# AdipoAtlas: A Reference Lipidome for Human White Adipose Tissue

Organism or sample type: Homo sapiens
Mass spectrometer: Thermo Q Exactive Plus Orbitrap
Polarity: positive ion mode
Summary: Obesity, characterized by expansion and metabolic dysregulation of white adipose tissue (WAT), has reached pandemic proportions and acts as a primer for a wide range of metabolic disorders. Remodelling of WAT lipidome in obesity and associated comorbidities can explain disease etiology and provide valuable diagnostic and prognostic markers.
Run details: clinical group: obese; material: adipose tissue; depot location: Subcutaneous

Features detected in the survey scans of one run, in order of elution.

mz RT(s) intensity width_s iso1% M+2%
696.437 224 1.1e6 23 33 8
762.473 224 8.6e5 10 - -
727.535 224 7.9e5 7 18 -
766.574 224 3.6e5 9 47 -
530.288 224 3.3e5 12 - -
441.332 224 3.2e5 6 - -
771.026 224 3.1e5 8 99 -
736.528 224 2.5e5 10 59 -
502.293 224 2.3e5 10 - -
756.003 224 2.3e5 4 - -
221.170 224 1.8e6 7 27 -
177.981 225 1.5e6 4 - -
176.023 225 1.2e6 5 - -
153.114 225 1.2e6 2 - -
151.098 225 1.1e6 3 - -
192.124 225 3.6e5 4 - -
167.129 225 3.4e5 4 - -
194.140 225 2.8e5 6 - -
152.118 225 2.2e5 5 - -
724.492 225 2.3e5 5 - -
746.509 226 1.5e6 10 52 -
524.380 226 3.1e5 8 44 -
242.284 226 2.4e5 5 - -
381.741 226 7.3e5 11 43 -
744.002 226 3.9e5 7 - -
710.417 226 2.5e5 43 - -
256.263 226 2.3e5 15 - -
165.051 227 2.6e6 3 - -
230.248 227 1.1e6 7 15 -
763.477 227 4.3e5 11 - -
190.144 227 3.5e5 9 - -
163.967 227 3.0e5 121 - -
659.983 227 2.8e5 5 - -
284.306 227 1.9e5 5 - -
226.253 227 2.5e5 12 - -
743.501 228 4.0e5 8 - -
212.074 228 1.6e6 132 - -
201.997 228 5.8e5 8 - -
176.023 229 1.4e6 4 - -
771.562 229 2.5e5 6 - -
710.512 229 2.2e5 7 50 -
183.062 230 2.0e6 7 - -
764.522 230 1.5e6 9 58 -
794.570 230 1.1e6 10 55 -
792.554 230 1.0e6 10 65 -
790.537 230 8.7e5 9 52 -
403.754 230 4.2e5 8 - -
806.500 230 2.2e5 13 - -
198.996 230 2.1e5 17 - -
165.051 231 2.6e6 2 - -
256.275 231 3.4e5 5 - -
703.973 231 2.1e5 5 - -
766.015 232 3.1e5 8 - -
762.504 232 2.4e5 9 41 -
731.578 233 1.7e6 17 - -
796.586 233 7.5e5 10 44 -
738.507 233 3.6e5 17 42 -
754.538 233 3.0e5 7 - -
390.733 233 6.8e5 25 - -
756.592 233 3.6e5 16 63 -
714.543 233 3.6e5 10 - -
620.089 234 2.1e5 3 - -
348.722 234 1.2e6 24 33 -
754.575 234 1.0e6 12 68 -
496.348 234 9.9e5 9 31 -
272.258 234 9.1e5 6 - -
360.268 234 5.0e5 7 - -
391.235 235 2.5e5 18 - -
183.062 235 2.0e6 4 - -
276.269 235 6.3e5 5 22 -
214.084 235 4.4e5 13 - -
717.562 235 2.4e5 10 - -
359.713 235 2.3e5 11 48 -
501.303 235 2.3e5 8 43 -
368.425 236 2.1e6 6 27 -
153.114 236 1.3e6 2 - -
151.098 236 1.0e6 4 - -
165.114 236 7.3e5 3 - -
192.124 236 5.1e5 3 - -
167.129 236 4.7e5 4 - -
202.217 236 4.0e5 6 - -
194.140 236 3.7e5 4 - -
180.124 236 2.9e5 4 - -
177.114 236 2.2e5 5 - -
740.490 236 2.1e5 7 - -
399.748 236 1.7e6 27 - -
321.290 236 4.7e5 5 23 -
214.095 236 4.0e5 20 - -
176.023 237 1.8e6 9 - -
370.749 237 2.1e5 15 - -
346.253 238 2.1e6 6 27 -
228.244 238 2.8e5 5 - -
653.427 238 1.6e6 45 28 -
770.570 238 1.4e6 9 62 -
153.114 238 7.5e5 2 - -
340.394 238 5.1e5 5 - -
165.114 238 4.8e5 2 - -
716.559 238 4.8e5 12 - -
698.512 238 4.1e5 10 55 -
758.606 238 3.2e5 16 47 -
178.109 238 2.6e5 2 - -
326.378 238 2.4e5 4 - -
201.002 238 2.4e5 13 - -
782.500 238 2.1e5 8 39 -
183.062 239 2.4e6 3 - -
674.512 239 1.3e6 10 39 -
772.587 239 4.2e5 6 54 -
355.220 239 4.2e5 10 - -
732.580 239 4.1e5 13 - -
176.093 239 2.0e5 12 - -
688.528 239 1.9e5 10 60 -
209.201 239 2.2e6 6 14 -
239.212 239 1.3e6 5 17 -
316.212 239 7.6e5 6 15 -
214.084 240 4.5e5 18 - -
391.754 240 3.8e5 15 - -
193.071 240 3.4e5 8 - -
210.097 240 3.5e5 10 - -
332.237 240 3.1e5 6 29 -
215.053 240 2.4e5 7 - -
306.279 241 1.0e6 5 26 -
219.018 241 5.4e5 9 - -
677.531 241 2.2e5 14 - -
730.540 241 2.1e5 10 - -
344.237 241 2.1e5 6 - -
634.429 241 1.9e5 43 - -
163.098 242 6.3e5 6 - -
732.554 242 2.9e5 11 - -
198.996 243 2.4e5 9 - -
312.362 243 1.1e6 5 26 -
183.062 244 2.5e6 5 - -
711.566 245 1.9e6 10 44 -
369.384 245 1.7e6 5 25 -
676.528 245 5.0e5 13 - -
691.510 245 4.5e5 8 - -
714.507 245 3.2e5 8 44 -
703.973 245 2.0e5 14 - -
214.095 246 4.0e5 8 - -
336.290 247 2.6e6 5 22 -
690.507 247 1.1e6 10 - -
378.746 247 3.1e5 10 - -
200.237 247 2.9e5 5 - -
198.997 247 2.5e5 10 - -
713.573 247 2.1e5 8 - -
151.098 247 5.6e5 5 - -
153.114 247 4.5e5 5 - -
165.114 247 4.1e5 6 - -
214.085 248 3.7e5 2 - -
282.155 248 9.1e5 11 15 -
392.762 248 2.4e5 15 71 -
199.006 248 2.2e5 12 - -
270.316 249 2.1e5 5 - -
265.128 249 2.0e5 10 - -
287.110 249 4.6e5 10 - -
174.185 249 4.2e5 6 - -
216.196 249 2.6e5 6 - -
416.373 249 2.1e5 5 - -
704.560 250 3.2e5 9 - -
681.495 250 2.9e5 8 81 -
692.524 250 2.5e5 13 - -
596.437 250 2.2e5 6 - -
649.440 250 2.1e5 3 - -
214.085 251 4.2e5 7 - -
151.098 251 6.1e5 2 - -
153.114 251 5.0e5 4 - -
165.965 252 2.4e5 120 - -
365.244 253 5.1e5 7 27 -
341.353 253 2.2e5 6 - -
675.942 253 1.2e6 48 - -
386.239 253 2.7e5 15 - -
703.471 253 2.6e5 45 - -
689.957 254 4.4e5 42 - -
493.248 254 4.0e5 10 23 -
256.300 254 2.6e5 7 - -
471.266 255 5.5e5 11 17 -
151.098 255 4.2e5 3 - -
302.196 255 1.2e6 21 18 -
835.633 255 2.9e5 5 44 -
411.234 256 8.1e5 12 - -
233.201 256 2.6e5 6 - -
568.406 256 4.7e5 7 35 -
634.765 256 2.0e5 24 - -
219.174 257 1.3e6 9 19 -
229.191 257 1.0e6 6 14 -
824.485 257 3.6e5 18 42 -
175.999 257 2.0e5 21 - -
325.228 258 1.4e6 5 24 -
689.456 258 6.3e5 37 - -
199.006 258 2.6e5 25 - -
413.248 258 2.1e5 5 - -
188.165 258 2.0e5 5 - -
151.098 258 7.4e5 4 - -
153.114 258 7.4e5 2 - -
165.114 258 4.6e5 2 - -
163.098 258 4.0e5 2 - -
192.125 258 3.3e5 4 - -
167.129 258 2.7e5 2 - -
190.109 258 2.3e5 4 - -
176.093 258 2.1e5 4 - -
330.206 259 2.3e5 7 - -
676.945 259 2.1e5 14 - -
214.095 259 4.1e5 13 - -
217.012 259 2.6e5 25 - -
807.601 260 3.6e5 6 52 -
370.736 260 7.2e5 16 - -
201.002 260 3.3e5 21 - -
218.034 260 2.3e5 89 - -
741.467 260 2.2e5 12 - -
160.973 261 3.8e5 92 - -
161.968 261 1.3e6 136 - -
405.213 261 6.8e5 12 - -
381.727 261 2.8e5 12 - -
353.353 261 2.4e5 6 - -
677.918 261 2.1e5 24 86 -
421.761 262 2.3e6 19 - -
400.379 262 2.1e6 6 26 -
740.464 262 5.0e5 16 - -
371.237 262 3.6e5 5 - -
423.737 262 3.5e5 17 - -
203.996 263 1.1e6 129 - -
235.012 263 5.4e5 121 - -
313.321 263 3.8e5 6 20 -
690.459 263 2.1e5 31 - -
157.170 263 2.1e5 6 - -
675.440 263 1.7e6 46 36 -
540.375 263 1.5e6 6 27 6
412.746 263 4.5e5 14 - -
725.485 263 2.7e5 37 - -
198.997 263 2.7e5 13 - -
312.326 263 2.6e5 16 - -
398.363 263 2.6e5 4 - -
240.028 263 2.1e5 11 - -
545.330 264 4.0e5 5 - -
238.217 264 2.1e5 5 - -
159.976 264 2.1e5 13 - -
151.098 265 9.3e5 4 - -
377.233 265 5.9e5 12 - -
725.986 265 2.2e5 21 - -
153.114 265 7.0e5 4 - -
163.098 265 5.5e5 3 - -
165.114 265 4.4e5 4 - -
178.109 265 3.8e5 4 - -
192.124 265 3.6e5 4 - -
190.109 265 2.9e5 4 - -
372.347 266 1.7e6 6 23 -
164.967 266 6.5e5 134 - -
160.970 266 3.9e5 162 - -
179.978 267 4.1e5 105 - -
325.321 267 3.0e5 6 - -
377.735 267 2.1e5 11 - -
252.046 267 2.0e5 42 - -
204.196 267 1.3e6 6 15 -
200.023 268 5.7e5 105 - -
352.285 268 2.3e5 5 - -
703.508 268 2.1e5 12 - -
399.738 268 1.9e5 19 - -
367.275 269 3.6e5 5 24 -
202.180 270 2.7e6 6 12 -
697.453 270 1.7e6 45 - -
167.049 270 8.3e5 120 8 -
184.003 270 5.5e5 71 - -
205.994 270 5.4e5 121 - -
151.098 270 5.0e5 5 - -
153.114 270 4.0e5 3 - -
166.054 270 3.4e5 117 - -
163.098 270 2.9e5 3 - -
178.109 270 2.2e5 3 - -
165.114 270 2.2e5 3 - -
206.992 270 2.2e5 49 - -
698.958 270 2.0e5 21 - -
205.039 270 4.0e5 90 - -
176.983 271 1.1e6 191 - -
297.942 271 4.6e5 84 - -
324.207 271 2.9e5 148 - -
428.374 272 1.0e6 5 16 -
202.994 273 2.3e6 128 - -
711.469 273 7.4e5 40 83 -
207.186 273 6.9e5 5 13 -
698.456 273 6.1e5 42 - -
204.994 273 6.0e5 134 - -
416.373 273 5.7e5 6 33 -
201.976 273 3.8e5 105 - -
185.022 273 3.4e5 65 - -
323.040 273 3.1e5 79 - -
240.066 273 2.7e5 31 - -
356.991 273 2.3e5 17 - -
747.999 273 2.3e5 23 - -
320.958 273 1.3e6 88 10 42
201.997 273 7.3e5 122 18 -
175.001 273 2.2e5 64 - -
285.290 274 1.3e6 6 20 -
317.960 274 3.1e5 91 - -
699.931 274 2.2e5 22 74 -
214.085 275 3.7e5 16 - -
166.052 275 6.9e5 121 16 -
202.014 275 4.6e5 97 - -
426.358 275 2.0e5 5 - -
697.955 276 1.3e6 44 - -
283.213 277 2.0e5 9 - -
279.932 278 3.8e5 74 - -
292.948 278 2.1e5 113 - -
297.991 278 1.1e6 106 - -
315.964 278 7.5e5 112 - -
163.969 278 3.8e5 68 - -
198.997 279 2.8e5 16 - -
388.342 279 2.6e5 6 25 -
408.753 279 2.3e5 27 - -
326.181 279 2.3e5 8 - -
182.032 279 9.9e5 108 - -
339.018 279 2.8e5 15 - -
153.114 280 1.4e6 3 - -
204.124 280 2.5e5 4 - -
206.140 280 2.0e5 6 - -
202.000 280 1.2e6 182 - -
202.075 280 2.0e5 106 - -
316.962 281 3.2e5 100 - -
199.006 281 2.9e5 12 - -
282.191 281 2.5e5 5 - -
222.055 281 4.1e5 6 - -
198.998 281 3.1e5 13 - -
184.065 281 3.1e5 76 - -
199.144 281 2.5e5 6 - -
374.327 282 9.0e5 5 22 -
203.070 282 4.6e5 86 - -
185.059 282 6.1e5 120 - -
160.974 282 4.1e5 88 - -
612.432 282 3.3e5 6 28 -
353.084 282 2.5e5 109 - -
174.995 282 2.1e5 89 - -
159.976 282 2.0e5 4 - -
256.965 283 6.4e5 106 - -
174.957 283 3.6e5 105 - -
160.987 283 3.2e5 85 - -
201.072 284 2.4e6 118 - -
217.050 284 2.2e6 83 - -
162.969 284 1.3e6 75 6 -
218.010 284 4.9e5 111 - -
299.940 284 2.1e5 94 - -
734.485 285 2.6e5 45 - -
214.085 286 4.1e5 10 - -
747.497 286 2.8e5 10 - -
183.077 287 3.8e5 36 - -
162.005 287 4.4e5 92 - -
515.293 287 2.6e5 11 - -
392.749 288 3.3e5 12 - -
445.750 288 3.1e5 14 - -
784.490 288 2.8e5 11 44 -
455.260 288 5.6e5 10 - -
403.740 288 2.4e5 13 40 -
537.275 288 2.2e5 11 - -
282.014 289 5.4e5 109 - -
214.085 289 5.2e5 10 - -
202.073 289 3.4e5 115 - -
402.265 290 3.7e5 13 - -
199.006 290 2.4e5 8 - -
361.245 291 1.9e6 13 23 -
274.937 291 2.1e5 95 - -
719.968 291 1.2e6 45 - -
302.196 291 1.2e6 17 15 -
584.401 291 1.1e6 6 31 -
434.759 291 2.7e5 7 - -
589.356 291 2.0e5 6 38 -
160.046 292 2.1e5 81 - -
408.252 292 4.6e5 50 - -
719.466 293 1.8e6 43 - -
733.482 293 5.8e5 44 73 -
430.767 293 3.0e5 42 - -
489.692 293 2.0e5 8 - -
333.975 293 2.0e5 109 - -
222.185 293 2.0e5 4 - -
163.098 294 9.1e5 4 - -
421.751 294 2.5e5 42 - -
214.095 294 3.9e5 21 - -
232.120 294 3.8e5 29 - -
359.229 295 2.2e5 11 - -
399.246 296 7.0e5 9 38 -
720.470 296 5.3e5 44 - -
300.024 296 4.9e5 112 - -
214.084 297 4.9e5 18 - -
193.005 297 2.6e5 86 - -
177.981 298 2.1e6 67 - -
333.213 298 1.4e6 14 19 -
151.098 298 4.5e5 3 - -
193.986 299 1.2e6 132 - -
214.095 299 3.7e5 8 - -
330.068 299 2.2e5 61 - -
240.987 299 2.1e5 76 - -
199.006 300 2.4e5 10 - -
170.081 302 2.2e5 7 - -
720.971 302 2.1e5 27 - -
216.096 303 3.7e5 152 - -
167.129 303 2.2e5 5 - -
487.401 303 3.6e5 6 32 -
151.098 304 6.4e5 5 - -
153.114 304 5.7e5 4 - -
178.109 304 2.5e5 13 - -
192.125 304 2.5e5 7 - -
165.114 304 3.2e5 17 - -
190.109 304 2.1e5 13 - -
193.002 306 2.3e5 85 - -
